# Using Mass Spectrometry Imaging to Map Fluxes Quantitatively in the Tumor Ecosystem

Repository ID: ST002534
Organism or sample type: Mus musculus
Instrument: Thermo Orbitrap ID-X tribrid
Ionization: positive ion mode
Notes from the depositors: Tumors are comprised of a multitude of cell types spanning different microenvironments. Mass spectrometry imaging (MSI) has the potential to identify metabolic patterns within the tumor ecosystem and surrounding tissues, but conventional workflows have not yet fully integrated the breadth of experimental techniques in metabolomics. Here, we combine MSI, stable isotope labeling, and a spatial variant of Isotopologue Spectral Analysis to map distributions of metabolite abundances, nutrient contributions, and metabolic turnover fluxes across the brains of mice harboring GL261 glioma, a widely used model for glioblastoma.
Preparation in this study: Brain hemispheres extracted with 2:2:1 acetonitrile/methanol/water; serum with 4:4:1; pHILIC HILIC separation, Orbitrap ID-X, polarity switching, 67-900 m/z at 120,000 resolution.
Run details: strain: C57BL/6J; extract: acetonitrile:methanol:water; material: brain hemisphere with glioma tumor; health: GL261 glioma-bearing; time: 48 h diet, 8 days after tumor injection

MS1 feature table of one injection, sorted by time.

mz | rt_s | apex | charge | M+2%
198.124 | 491 | 3.8e3 | - | -
126.091 | 491 | 3.2e3 | - | -
126.066 | 491 | 3.0e3 | - | -
307.083 | 493 | 5.2e4 | - | -
202.180 | 493 | 2.0e4 | - | -
168.102 | 493 | 1.8e4 | - | -
116.143 | 493 | 1.3e4 | - | -
307.585 | 493 | 8.7e3 | - | -
372.114 | 493 | 7.9e3 | - | -
99.055 | 493 | 6.8e3 | - | -
132.055 | 493 | 5.0e3 | - | -
284.053 | 493 | 4.5e3 | - | -
158.959 | 495 | 5.5e4 | - | -
138.091 | 495 | 1.7e4 | - | -
90.091 | 495 | 1.6e4 | - | -
145.134 | 495 | 1.5e4 | - | -
158.154 | 495 | 1.3e4 | - | -
203.086 | 495 | 1.2e4 | - | -
134.045 | 495 | 1.1e4 | - | -
258.920 | 495 | 9.2e3 | - | -
121.966 | 495 | 9.1e3 | - | -
362.964 | 495 | 7.9e3 | - | -
150.055 | 495 | 6.7e3 | - | -
151.061 | 495 | 5.3e3 | - | -
191.091 | 495 | 4.2e3 | - | -
141.051 | 495 | 3.8e3 | - | -
296.135 | 495 | 3.8e3 | - | -
154.123 | 495 | 3.8e3 | - | -
352.926 | 497 | 3.0e4 | - | -
249.072 | 497 | 1.9e4 | - | -
245.077 | 497 | 1.6e4 | - | -
352.922 | 497 | 1.1e4 | - | -
158.958 | 497 | 6.4e3 | - | -
106.052 | 497 | 6.2e3 | - | -
100.076 | 497 | 6.0e3 | - | -
163.133 | 497 | 5.0e3 | - | -
126.055 | 497 | 3.9e3 | - | -
144.065 | 497 | 3.7e3 | - | -
90.021 | 497 | 3.1e3 | - | -
411.918 | 499 | 1.7e4 | - | -
121.086 | 499 | 9.5e3 | - | -
280.994 | 499 | 7.5e3 | - | -
396.887 | 499 | 3.4e3 | - | -
124.039 | 499 | 3.0e3 | - | -
550.868 | 500 | 1.1e4 | - | -
355.019 | 500 | 8.2e3 | - | -
199.987 | 500 | 7.2e3 | - | -
770.765 | 500 | 5.8e3 | - | -
814.053 | 500 | 4.1e3 | - | -
123.040 | 500 | 3.4e3 | - | -
89.115 | 502 | 6.7e3 | - | -
89.060 | 502 | 5.6e3 | - | -
259.975 | 502 | 4.4e3 | - | -
164.067 | 502 | 3.2e3 | - | -
277.986 | 502 | 3.0e3 | - | -
257.978 | 504 | 3.0e4 | - | -
146.980 | 504 | 2.1e4 | - | -
239.967 | 504 | 1.3e4 | - | -
90.091 | 504 | 1.2e4 | - | -
152.071 | 504 | 8.5e3 | - | -
299.004 | 504 | 7.8e3 | - | -
392.915 | 504 | 6.8e3 | - | -
115.087 | 504 | 6.0e3 | - | -
210.061 | 504 | 5.7e3 | - | -
88.076 | 504 | 5.6e3 | - | -
84.044 | 504 | 5.4e3 | - | -
132.056 | 504 | 5.1e3 | - | -
414.862 | 504 | 5.1e3 | - | -
746.098 | 504 | 4.9e3 | - | -
317.015 | 504 | 4.8e3 | - | -
202.968 | 504 | 4.4e3 | - | -
116.002 | 504 | 3.7e3 | - | -
168.990 | 504 | 3.2e3 | - | -
405.847 | 504 | 2.8e3 | - | -
552.831 | 504 | 2.6e3 | - | -
193.998 | 506 | 7.6e4 | - | -
176.965 | 506 | 1.7e4 | - | -
106.053 | 506 | 4.7e3 | - | -
98.984 | 508 | 5.7e4 | - | -
121.966 | 508 | 8.4e3 | - | -
103.075 | 508 | 6.3e3 | - | -
139.018 | 508 | 6.0e3 | - | -
528.886 | 508 | 4.9e3 | - | -
259.966 | 508 | 4.1e3 | - | -
530.903 | 508 | 3.9e3 | - | -
704.863 | 510 | 3.5e4 | 1 | 8
275.988 | 510 | 1.6e4 | - | -
374.905 | 510 | 1.4e4 | - | -
87.044 | 510 | 7.7e3 | - | -
376.893 | 510 | 6.6e3 | - | -
259.021 | 510 | 6.5e3 | - | -
258.978 | 510 | 4.0e3 | - | -
88.233 | 510 | 2.8e3 | - | -
91.029 | 512 | 6.5e4 | - | -
619.996 | 512 | 3.9e4 | 1 | -
354.939 | 512 | 1.7e4 | - | -
726.845 | 512 | 1.5e4 | - | -
139.123 | 512 | 6.6e3 | - | -
641.978 | 512 | 5.5e3 | - | -
116.071 | 512 | 5.4e3 | - | -
